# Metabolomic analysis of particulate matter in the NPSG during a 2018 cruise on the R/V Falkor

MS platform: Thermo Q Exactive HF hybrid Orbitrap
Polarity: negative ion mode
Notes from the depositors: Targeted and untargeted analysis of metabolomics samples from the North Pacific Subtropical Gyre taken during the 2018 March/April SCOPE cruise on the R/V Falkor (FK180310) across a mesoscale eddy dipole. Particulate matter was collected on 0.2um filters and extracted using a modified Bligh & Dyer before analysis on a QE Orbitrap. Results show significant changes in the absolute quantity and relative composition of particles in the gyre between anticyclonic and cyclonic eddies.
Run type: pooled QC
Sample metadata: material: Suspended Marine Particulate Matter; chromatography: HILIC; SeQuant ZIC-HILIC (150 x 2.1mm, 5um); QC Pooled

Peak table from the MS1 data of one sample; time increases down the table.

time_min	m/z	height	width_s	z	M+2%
2.01	137.035	9.1e4	8	-	-
2.03	61.036	2.8e5	53	-	-
2.03	303.145	2.5e5	13	-	-
2.03	391.198	2.3e5	36	-	-
2.03	257.140	1.4e5	18	-	-
2.03	211.097	1.2e5	4	-	-
2.03	189.113	1.1e5	5	-	-
2.03	200.173	1.1e5	6	-	-
2.04	243.124	4.7e5	55	-	-
2.04	335.171	4.1e5	5	-	-
2.04	291.145	4.1e5	32	-	-
2.04	157.086	3.8e5	5	-	-
2.04	237.124	3.4e5	63	-	-
2.04	155.070	2.5e5	20	-	-
2.04	83.049	1.7e5	86	-	-
2.04	217.072	1.7e5	19	-	-
2.04	299.114	1.2e5	8	-	-
2.04	157.015	1.1e5	15	-	-
2.06	245.103	5.4e5	8	-	-
2.06	203.092	5.3e5	35	-	-
2.06	143.070	3.6e5	32	-	-
2.06	235.119	3.6e5	53	-	-
2.06	261.135	3.5e5	7	-	-
2.06	219.124	3.5e5	7	-	-
2.06	217.108	3.3e5	49	-	-
2.06	233.103	3.2e5	93	-	-
2.06	227.092	2.0e5	18	-	-
2.06	227.331	2.0e5	11	-	-
2.06	235.082	1.7e5	17	-	-
2.06	247.119	1.6e5	24	-	-
2.06	243.160	1.3e5	7	-	-
2.06	349.187	1.2e5	12	-	-
2.06	143.034	1.0e5	8	-	-
2.06	257.176	9.9e4	5	-	-
2.06	151.039	9.7e4	10	-	-
2.06	107.049	6.9e4	5	-	-
2.07	135.970	4.6e5	67	-	-
2.07	111.044	1.5e5	55	-	-
2.07	131.070	1.4e5	4	-	-
2.07	249.098	1.3e5	20	-	-
2.07	205.108	1.3e5	9	-	-
2.07	191.092	1.2e5	81	-	-
2.07	255.088	9.1e4	8	-	-
2.09	61.010	2.0e5	13	-	-
2.09	101.034	1.4e5	53	-	-
2.09	127.075	1.2e5	18	-	-
2.09	215.129	1.2e5	13	-	-
2.09	117.055	1.2e5	11	-	-
2.09	60.016	1.0e5	5	-	-
2.10	61.027	2.9e5	24	-	-
2.10	273.098	2.3e5	21	-	-
2.10	119.034	9.2e4	10	-	-
2.10	214.081	7.7e4	9	-	-
2.12	97.065	3.9e5	25	-	-
2.12	238.948	1.5e5	6	-	-
2.12	134.981	9.8e4	17	-	-
2.14	172.976	1.4e5	25	-	-
2.14	117.091	8.6e4	5	-	-
2.14	96.984	8.6e4	5	-	-
2.15	150.055	1.5e5	13	-	-
2.17	154.946	2.4e5	71	-	-
2.17	239.140	1.1e5	5	-	-
2.18	60.870	6.1e5	12	-	-
2.20	165.019	2.3e5	17	-	-
2.20	227.332	1.8e5	14	-	-
2.20	219.124	1.7e5	6	-	-
2.21	60.967	5.7e5	9	-	-
2.21	129.055	5.1e5	150	-	-
2.23	101.060	3.3e5	35	-	-
2.24	278.133	8.5e4	8	-	-
2.26	114.935	5.9e5	9	-	-
2.26	125.060	1.3e5	19	-	-
2.26	206.075	9.1e4	5	-	-
2.27	128.034	1.4e5	50	-	-
2.27	169.008	1.2e5	5	-	-
2.29	331.177	1.1e5	8	-	-
2.30	61.027	2.6e5	20	-	-
2.30	166.050	1.1e5	28	-	-
2.32	172.957	4.5e5	213	-	-
2.32	209.045	1.8e5	23	-	-
2.33	65.013	6.0e5	6	-	-
2.33	97.040	1.5e5	10	-	-
2.33	319.140	1.1e5	15	-	-
2.35	117.091	1.2e5	9	-	-
2.36	114.935	6.0e5	6	-	-
2.36	87.044	3.7e5	148	-	-
2.36	77.968	8.2e4	6	-	-
2.38	130.040	4.8e5	6	-	-
2.38	131.035	4.3e5	8	-	-
2.38	147.066	1.9e5	16	-	-
2.38	144.056	1.8e5	10	-	-
2.38	162.066	1.7e5	22	-	-
2.38	146.071	1.5e5	8	-	-
2.38	93.008	1.2e5	17	-	-
2.38	134.071	1.1e5	9	-	-
2.38	184.062	9.6e4	7	-	-
2.39	171.067	4.0e5	6	-	-
2.39	405.213	1.3e5	35	-	-
2.41	60.869	5.6e5	20	-	-
2.41	105.045	4.4e5	5	-	-
